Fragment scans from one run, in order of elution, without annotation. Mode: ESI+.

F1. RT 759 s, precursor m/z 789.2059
438.2824  5; 785.5190  5; 786.0249  5;
789.2058  100

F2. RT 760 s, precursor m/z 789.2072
184.0740  5; 244.1560  7; 508.4067  6;
785.5433  7; 789.2079  100

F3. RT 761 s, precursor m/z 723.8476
313.2025  65; 389.2534  70; 409.2707  100;
438.2905  63; 447.2953  63; 496.3287  80;
496.8297  62; 525.3477  92; 583.4154  56;
679.4716  62

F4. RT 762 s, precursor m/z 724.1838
99.0838  72; 380.2546  91; 467.3094  100;
525.3576  76; 641.9399  57

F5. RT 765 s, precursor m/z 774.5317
773.5969  6; 774.1952  62; 774.5295  100;
774.6886  4; 774.7429  4; 774.8682  71

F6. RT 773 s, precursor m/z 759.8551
478.3664  5; 756.4883  7; 756.5906  23;
757.4582  4; 757.5947  17; 759.8520  100

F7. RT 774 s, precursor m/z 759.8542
175.1335  4; 447.2933  5; 460.3075  4;
756.4820  4; 756.5883  9; 757.0051  3;
757.5910  16; 759.8547  100

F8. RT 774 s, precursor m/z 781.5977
181.0824  7; 184.0735  20; 317.2052  5;
499.3450  6; 500.3431  4; 501.3577  8;
601.5172  5; 623.5128  4; 759.8422  6;
779.5876  6; 781.5947  100

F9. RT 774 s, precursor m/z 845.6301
247.1329  6; 565.3865  10; 566.3851  4;
567.3934  3; 621.4821  3; 843.4736  3;
843.5420  6; 843.6453  5; 844.0495  5;
845.6321  100

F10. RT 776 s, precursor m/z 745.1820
447.3002  5; 743.5845  12; 745.1763  100

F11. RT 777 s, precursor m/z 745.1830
409.2726  3; 467.3287  4; 679.4490  3;
743.5814  4; 745.1790  100

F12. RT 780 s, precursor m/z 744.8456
438.2877  5; 438.7878  3; 447.2979  4;
467.3063  6; 496.3347  6; 554.8801  3;
621.4262  3; 679.4612  3; 680.4589  2;
744.8459  100

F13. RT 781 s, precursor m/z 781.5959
184.0728  33; 185.0747  7; 207.0979  6;
501.3617  12; 525.3555  6; 759.5239  5;
759.8505  12; 760.1864  4; 778.8699  4;
781.5954  100

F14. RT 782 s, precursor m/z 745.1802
117.0885  4; 186.1213  4; 215.1446  3;
313.2023  2; 380.7520  2; 409.2701  5;
438.2851  5; 438.7807  3; 467.3085  4;
505.3479  2; 525.3521  4; 554.3724  4;
583.3959  2; 621.4221  4; 679.4691  3;
737.4957  3; 743.5809  2; 745.1765  100

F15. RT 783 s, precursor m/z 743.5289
244.1637  78; 313.1978  60; 371.2445  65;
389.2539  90; 409.2715  100; 467.3032  77;
505.3358  56; 525.8561  71; 554.3671  71;
563.3771  76; 583.3863  76; 599.5061  77;
600.4979  57; 621.4164  86; 641.9417  78;
679.4662  84; 737.4968  90; 740.2227  64

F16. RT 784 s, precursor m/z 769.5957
195.0993  5; 489.3594  8; 490.3585  2;
513.3585  6; 575.5078  2; 597.4902  3;
598.4831  3; 744.8406  3; 745.1840  5;
745.5191  2; 745.8544  2; 769.5952  100

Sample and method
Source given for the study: food metagenome
Instrument: maXis
Sample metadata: extract: ethanol-water (19:1); material: White_potato_hash_brown_from_frozen; setting: solid material, frozen; food category: food_source_plant; method: C18 reverse phase UHPLC, ESI positive, Bruker maXis impact HD
Data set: GFOP - Food - Beverage - Data set 1
